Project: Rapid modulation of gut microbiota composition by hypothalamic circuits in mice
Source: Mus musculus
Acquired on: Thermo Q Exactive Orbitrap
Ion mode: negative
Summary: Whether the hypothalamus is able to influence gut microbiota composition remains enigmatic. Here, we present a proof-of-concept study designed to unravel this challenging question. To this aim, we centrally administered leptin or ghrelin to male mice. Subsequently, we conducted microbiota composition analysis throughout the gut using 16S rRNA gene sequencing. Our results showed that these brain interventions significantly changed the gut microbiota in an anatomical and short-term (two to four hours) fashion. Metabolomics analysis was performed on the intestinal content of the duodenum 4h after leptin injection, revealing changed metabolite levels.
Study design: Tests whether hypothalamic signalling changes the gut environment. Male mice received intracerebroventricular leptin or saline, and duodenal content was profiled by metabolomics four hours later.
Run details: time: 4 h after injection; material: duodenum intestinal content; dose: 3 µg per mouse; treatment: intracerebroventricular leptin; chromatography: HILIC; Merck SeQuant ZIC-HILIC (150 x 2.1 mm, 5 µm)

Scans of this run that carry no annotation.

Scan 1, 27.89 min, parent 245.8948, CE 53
61.988|999  68.996|16  79.007|11
130.985|11  175.078|10

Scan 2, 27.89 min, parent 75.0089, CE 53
58.779|141  68.332|165  71.152|149
75.009|999

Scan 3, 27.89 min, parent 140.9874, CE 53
51.863|788  59.247|801  63.938|900
74.407|838  79.057|990  124.554|999

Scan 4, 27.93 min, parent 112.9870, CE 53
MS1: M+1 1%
68.996|999  112.987|40

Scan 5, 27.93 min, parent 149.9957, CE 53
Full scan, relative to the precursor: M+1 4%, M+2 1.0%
80.919|326  91.991|362  106.006|506
149.996|999

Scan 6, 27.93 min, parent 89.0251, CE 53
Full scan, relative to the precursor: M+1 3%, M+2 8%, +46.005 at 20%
61.924|29  71.014|35  74.943|35
82.025|30  89.025|999

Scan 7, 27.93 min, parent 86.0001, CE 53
54.202|75  58.770|69  59.630|75
62.861|92  68.618|73  78.977|96
84.191|83  86.000|999

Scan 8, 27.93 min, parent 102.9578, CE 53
50.617|318  53.078|361  61.989|804
69.864|425  73.845|400  90.648|465
91.992|999

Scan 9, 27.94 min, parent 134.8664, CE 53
65.015|367  69.951|82  89.025|92
91.991|116  92.026|655  134.867|999

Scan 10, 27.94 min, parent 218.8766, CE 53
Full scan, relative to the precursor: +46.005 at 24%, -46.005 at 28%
61.988|999  62.948|77  68.996|280
91.990|113  112.987|99  154.949|327
154.976|92

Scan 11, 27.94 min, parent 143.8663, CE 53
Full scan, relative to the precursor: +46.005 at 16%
52.199|733  89.439|825  91.989|999
102.061|858

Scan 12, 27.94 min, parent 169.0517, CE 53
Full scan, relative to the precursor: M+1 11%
50.981|301  55.010|350  61.988|611
79.958|392  122.896|999  150.987|356
155.122|399  158.003|453

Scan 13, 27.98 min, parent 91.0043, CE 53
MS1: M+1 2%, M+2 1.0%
61.169|828  76.142|999  79.934|947

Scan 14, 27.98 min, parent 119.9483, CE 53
61.988|999  88.980|10

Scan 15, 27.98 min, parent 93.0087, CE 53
56.971|260  65.015|999  79.061|275
90.062|289  93.010|892

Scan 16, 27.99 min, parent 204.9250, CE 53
61.988|999  79.531|42  84.118|44
91.990|57  193.485|47

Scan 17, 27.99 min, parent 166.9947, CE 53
68.996|999  91.992|285  132.829|232

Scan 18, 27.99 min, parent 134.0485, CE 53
51.583|193  51.801|153  61.690|145
74.824|140  94.337|165  107.038|514
130.352|171  134.048|999

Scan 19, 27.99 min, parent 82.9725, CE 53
54.236|999  54.759|882  56.658|794
59.857|786  73.406|983

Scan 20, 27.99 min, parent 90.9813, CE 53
50.706|817  68.830|979  71.642|999

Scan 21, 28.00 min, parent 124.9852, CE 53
61.988|999  70.966|42  91.992|53
96.962|62

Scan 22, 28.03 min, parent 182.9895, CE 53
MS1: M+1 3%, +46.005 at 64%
68.996|999  112.987|253

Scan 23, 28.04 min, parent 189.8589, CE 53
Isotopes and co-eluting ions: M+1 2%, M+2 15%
61.988|999  143.867|615  159.880|11
161.877|490  189.859|63

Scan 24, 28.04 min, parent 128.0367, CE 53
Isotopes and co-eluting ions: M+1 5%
59.080|102  91.991|96  109.977|94
128.037|999

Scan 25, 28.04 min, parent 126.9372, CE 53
54.320|77  81.318|77  81.726|100
82.947|999  91.990|185  122.376|105

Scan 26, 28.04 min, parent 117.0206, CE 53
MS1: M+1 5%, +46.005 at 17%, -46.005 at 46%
73.030|999  91.991|338  99.010|148
99.927|578  117.021|200

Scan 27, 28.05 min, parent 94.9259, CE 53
51.186|503  63.399|666  67.496|552
68.025|617  74.518|558  79.297|550
91.992|702  94.926|999

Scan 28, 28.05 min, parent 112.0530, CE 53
56.678|134  59.480|132  68.616|181
77.057|150  91.992|291  93.698|157
112.053|999

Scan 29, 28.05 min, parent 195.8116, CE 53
61.988|655  70.104|269  91.991|564
160.843|999

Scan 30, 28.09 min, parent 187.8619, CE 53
61.988|999  91.992|12  141.869|590
159.880|409  187.862|54
